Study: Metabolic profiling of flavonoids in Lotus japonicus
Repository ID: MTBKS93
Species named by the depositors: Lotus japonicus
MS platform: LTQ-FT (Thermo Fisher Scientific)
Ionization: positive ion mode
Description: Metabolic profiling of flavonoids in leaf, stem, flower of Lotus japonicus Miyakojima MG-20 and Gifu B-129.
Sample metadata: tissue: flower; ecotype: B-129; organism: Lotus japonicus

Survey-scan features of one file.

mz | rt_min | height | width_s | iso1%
250.2104 | 24.36 | 4.3e4 | 10 | -
413.1433 | 24.37 | 4.8e4 | 7 | -
267.2370 | 24.37 | 2.3e4 | 23 | -
284.2079 | 24.40 | 3.5e4 | 10 | -
519.2367 | 24.45 | 6.2e4 | 5 | 30
977.3113 | 24.45 | 3.0e4 | 6 | 42
376.0339 | 24.45 | 2.4e4 | 49 | -
261.1319 | 24.47 | 4.4e4 | 37 | -
453.2889 | 24.47 | 3.9e4 | 4 | -
697.2500 | 24.47 | 3.7e4 | 5 | 34
306.1619 | 24.48 | 2.4e4 | 27 | -
595.3781 | 24.50 | 2.3e4 | 21 | -
487.2679 | 24.51 | 1.5e5 | 13 | 23
466.2212 | 24.51 | 7.5e4 | 18 | 25
632.2551 | 24.51 | 4.1e4 | 13 | 77
355.1882 | 24.51 | 3.2e4 | 20 | -
464.2055 | 24.53 | 7.7e4 | 17 | -
399.2147 | 24.53 | 5.5e4 | 18 | 21
847.2480 | 24.53 | 4.2e4 | 8 | 39
543.2220 | 24.54 | 1.6e5 | 10 | 26
443.2413 | 24.54 | 6.1e4 | 13 | 20
813.2994 | 24.54 | 4.8e4 | 8 | 33
675.1955 | 24.54 | 3.4e4 | 12 | 19
480.9862 | 24.54 | 3.1e4 | 42 | 21
879.2886 | 24.54 | 2.5e4 | 12 | 60
409.1784 | 24.56 | 4.6e4 | 12 | 20
478.9890 | 24.56 | 3.0e4 | 30 | -
813.3773 | 24.56 | 2.6e4 | 18 | 42
250.2105 | 24.56 | 2.5e4 | 4 | -
367.2246 | 24.59 | 3.1e4 | 19 | -
609.2694 | 24.61 | 3.5e4 | 11 | 34
284.2080 | 24.64 | 2.4e4 | 5 | -
657.2338 | 24.65 | 3.9e4 | 13 | 30
636.2440 | 24.65 | 2.5e4 | 20 | -
272.1926 | 24.67 | 4.8e4 | 5 | -
250.2105 | 24.67 | 3.4e4 | 8 | -
483.2364 | 24.68 | 5.1e4 | 10 | 25
376.0342 | 24.68 | 2.3e4 | 11 | -
266.2338 | 24.70 | 1.3e5 | 8 | -
671.2492 | 24.70 | 2.7e4 | 8 | 31
261.1320 | 24.72 | 4.6e4 | 21 | -
623.2123 | 24.72 | 2.9e4 | 9 | 40
543.2578 | 24.73 | 7.6e4 | 9 | 22
550.2062 | 24.73 | 7.2e4 | 11 | 27
993.3058 | 24.75 | 2.6e4 | 7 | 53
584.1617 | 24.76 | 3.7e4 | 8 | 30
448.1959 | 24.78 | 1.5e5 | 8 | 17
562.1796 | 24.78 | 5.1e4 | 8 | 26
651.2432 | 24.78 | 3.9e4 | 8 | 30
250.2104 | 24.79 | 3.7e4 | 6 | -
267.2370 | 24.79 | 2.4e4 | 9 | -
295.2684 | 24.81 | 3.9e4 | 5 | -
284.2079 | 24.81 | 2.9e4 | 8 | -
328.2343 | 24.83 | 6.9e4 | 24 | -
305.1583 | 24.92 | 8.7e4 | 19 | -
272.1924 | 24.92 | 6.6e4 | 17 | -
252.2180 | 24.94 | 5.6e4 | 17 | -
250.2104 | 24.95 | 4.2e4 | 12 | -
261.1319 | 24.97 | 4.2e4 | 18 | -
432.1519 | 24.97 | 3.4e4 | 28 | 22
252.2179 | 25.00 | 5.6e4 | 23 | -
643.1535 | 25.01 | 2.8e4 | 8 | 26
272.1924 | 25.05 | 6.3e4 | 6 | 7
410.0921 | 25.06 | 1.0e5 | 9 | 19
803.2282 | 25.08 | 3.4e4 | 8 | 47
542.3209 | 25.09 | 2.3e4 | 10 | 35
328.2343 | 25.11 | 5.5e4 | 16 | -
505.3635 | 25.13 | 4.2e4 | 32 | -
271.1854 | 25.16 | 2.4e4 | 9 | -
305.1582 | 25.19 | 6.6e4 | 6 | -
314.1246 | 25.19 | 3.0e4 | 5 | -
261.1319 | 25.20 | 3.6e4 | 19 | 12
272.1923 | 25.22 | 6.7e4 | 5 | -
300.2028 | 25.22 | 4.8e4 | 11 | -
331.1036 | 25.25 | 1.4e5 | 5 | -
295.2684 | 25.25 | 4.2e4 | 9 | -
314.1247 | 25.25 | 3.9e4 | 8 | -
336.1067 | 25.27 | 2.8e4 | 13 | -
272.1924 | 25.33 | 5.3e4 | 9 | -
351.1065 | 25.33 | 2.5e4 | 10 | -
284.2079 | 25.34 | 3.7e4 | 24 | -
267.2370 | 25.34 | 3.0e4 | 54 | -
470.3591 | 25.36 | 2.4e4 | 32 | -
405.0244 | 25.38 | 9.1e4 | 13 | 13
328.2343 | 25.38 | 5.3e4 | 35 | -
417.0144 | 25.38 | 5.0e4 | 12 | -
250.2103 | 25.38 | 4.2e4 | 7 | -
404.0166 | 25.38 | 2.9e4 | 12 | -
346.1511 | 25.39 | 3.7e4 | 9 | -
818.9867 | 25.39 | 2.7e4 | 14 | 27
564.1011 | 25.41 | 1.2e5 | 10 | 20
284.2079 | 25.41 | 3.6e4 | 8 | -
413.0186 | 25.42 | 1.2e5 | 13 | 13
389.0520 | 25.42 | 9.3e4 | 13 | 13
469.3557 | 25.42 | 8.2e4 | 45 | -
365.1222 | 25.42 | 5.0e4 | 8 | -
323.0750 | 25.42 | 4.3e4 | 4 | -
395.0693 | 25.42 | 4.1e4 | 13 | -
360.1669 | 25.42 | 2.6e4 | 7 | -
283.1762 | 25.42 | 2.3e4 | 5 | -
814.9926 | 25.44 | 5.2e4 | 15 | 34
272.1924 | 25.44 | 4.4e4 | 4 | -
376.0339 | 25.44 | 3.0e4 | 85 | -
378.0309 | 25.44 | 2.4e4 | 89 | -
300.2029 | 25.45 | 4.7e4 | 34 | -
368.0967 | 25.45 | 3.6e4 | 12 | -
883.2135 | 25.47 | 1.1e5 | 14 | 50
250.2104 | 25.47 | 4.8e4 | 7 | -
545.3320 | 25.47 | 2.3e4 | 8 | -
318.1196 | 25.48 | 1.1e5 | 5 | -
346.1147 | 25.48 | 3.8e4 | 12 | -
363.1413 | 25.50 | 3.8e4 | 11 | -
935.4089 | 25.50 | 3.1e4 | 7 | 86
668.1832 | 25.52 | 2.9e4 | 9 | 31
530.0618 | 25.53 | 3.6e4 | 10 | -
284.2078 | 25.53 | 3.1e4 | 10 | -
318.1196 | 25.55 | 1.3e5 | 6 | 14
643.1537 | 25.55 | 5.8e4 | 7 | 30
538.0558 | 25.55 | 2.8e4 | 10 | -
257.5480 | 25.55 | 2.4e4 | 9 | -
618.2058 | 25.56 | 6.0e4 | 8 | 36
909.3708 | 25.56 | 4.1e4 | 11 | 54
295.2684 | 25.56 | 3.6e4 | 18 | -
261.1319 | 25.66 | 3.3e4 | 14 | 14
272.1924 | 25.70 | 6.5e4 | 23 | -
261.1318 | 25.70 | 3.9e4 | 6 | -
305.1583 | 25.74 | 5.8e4 | 17 | -
295.2684 | 25.78 | 3.9e4 | 12 | -
250.2104 | 25.81 | 4.6e4 | 26 | -
261.1319 | 25.81 | 4.2e4 | 8 | -
499.1468 | 25.83 | 5.7e4 | 8 | 27
252.2179 | 25.83 | 5.4e4 | 29 | -
540.6147 | 25.84 | 2.4e4 | 72 | -
433.9818 | 25.84 | 2.3e4 | 9 | 41
578.3068 | 25.86 | 2.8e4 | 6 | 75
271.1854 | 25.86 | 2.5e4 | 13 | -
317.1218 | 25.89 | 2.3e4 | 5 | -
505.3634 | 25.94 | 5.1e4 | 25 | 30
271.1853 | 25.94 | 2.8e4 | 8 | -
289.5777 | 25.95 | 2.6e4 | 12 | 27
344.2291 | 25.97 | 4.6e4 | 3 | -
601.1346 | 25.97 | 4.2e4 | 11 | 31
289.5766 | 25.97 | 3.0e4 | 11 | 23
349.1847 | 25.99 | 6.5e4 | 4 | -
327.2025 | 26.03 | 6.3e4 | 4 | 29
649.1405 | 26.05 | 3.5e4 | 9 | 26
328.2342 | 26.05 | 2.8e4 | 7 | -
365.1587 | 26.14 | 7.4e4 | 13 | 14
305.1582 | 26.23 | 3.4e4 | 8 | -
250.2103 | 26.25 | 4.6e4 | 14 | -
252.2179 | 26.27 | 4.8e4 | 7 | -
284.2079 | 26.27 | 2.6e4 | 6 | -
332.1352 | 26.30 | 3.5e4 | 10 | -
328.2342 | 26.30 | 3.0e4 | 17 | -
429.2113 | 26.30 | 3.0e4 | 18 | -
332.1354 | 26.31 | 3.6e4 | 9 | -
252.2179 | 26.36 | 5.1e4 | 4 | -
284.2079 | 26.39 | 2.5e4 | 10 | -
250.2103 | 26.42 | 4.8e4 | 5 | -
272.1924 | 26.44 | 6.9e4 | 22 | 8
465.1048 | 26.44 | 6.1e4 | 10 | 21
789.2126 | 26.48 | 6.6e4 | 7 | 35
252.2179 | 26.48 | 5.3e4 | 10 | -
284.2079 | 26.53 | 2.4e4 | 7 | -
344.2293 | 26.55 | 1.1e5 | 27 | -
305.1582 | 26.55 | 4.0e4 | 5 | -
595.1686 | 26.55 | 3.1e4 | 7 | 26
649.1410 | 26.56 | 5.8e4 | 9 | 30
328.2343 | 26.56 | 3.1e4 | 57 | -
449.0554 | 26.56 | 2.5e4 | 12 | -
313.5800 | 26.56 | 2.4e4 | 7 | -
250.2104 | 26.59 | 4.4e4 | 9 | -
261.1319 | 26.59 | 3.5e4 | 30 | -
713.2053 | 26.59 | 3.3e4 | 9 | 30
378.0310 | 26.59 | 2.5e4 | 13 | -
708.2497 | 26.59 | 2.5e4 | 9 | -
252.2179 | 26.67 | 5.4e4 | 8 | -
250.2104 | 26.67 | 4.7e4 | 10 | -
411.1392 | 26.67 | 2.4e4 | 11 | -
305.1583 | 26.69 | 3.8e4 | 7 | -
295.2684 | 26.73 | 4.1e4 | 36 | -
576.1952 | 26.73 | 3.0e4 | 7 | -
295.1300 | 26.75 | 3.3e4 | 10 | -
300.2029 | 26.75 | 2.6e4 | 22 | -
538.1580 | 26.77 | 4.5e4 | 9 | 30
349.1848 | 26.78 | 5.6e4 | 46 | -
261.1319 | 26.78 | 3.2e4 | 4 | -
433.2063 | 26.78 | 3.1e4 | 8 | -
337.0908 | 26.78 | 2.3e4 | 9 | -
741.2277 | 26.80 | 1.4e5 | 8 | 39
411.2242 | 26.80 | 1.2e5 | 8 | 21
434.2040 | 26.81 | 6.2e4 | 11 | 18
252.2179 | 26.81 | 6.0e4 | 12 | -
657.1695 | 26.81 | 4.0e4 | 10 | 33
332.1354 | 26.81 | 2.6e4 | 9 | -
399.1666 | 26.83 | 1.5e5 | 10 | 20
439.1593 | 26.83 | 1.2e5 | 11 | 20
250.2103 | 26.83 | 4.4e4 | 4 | -
305.1583 | 26.83 | 4.0e4 | 17 | 15
284.2079 | 26.92 | 2.9e4 | 9 | -
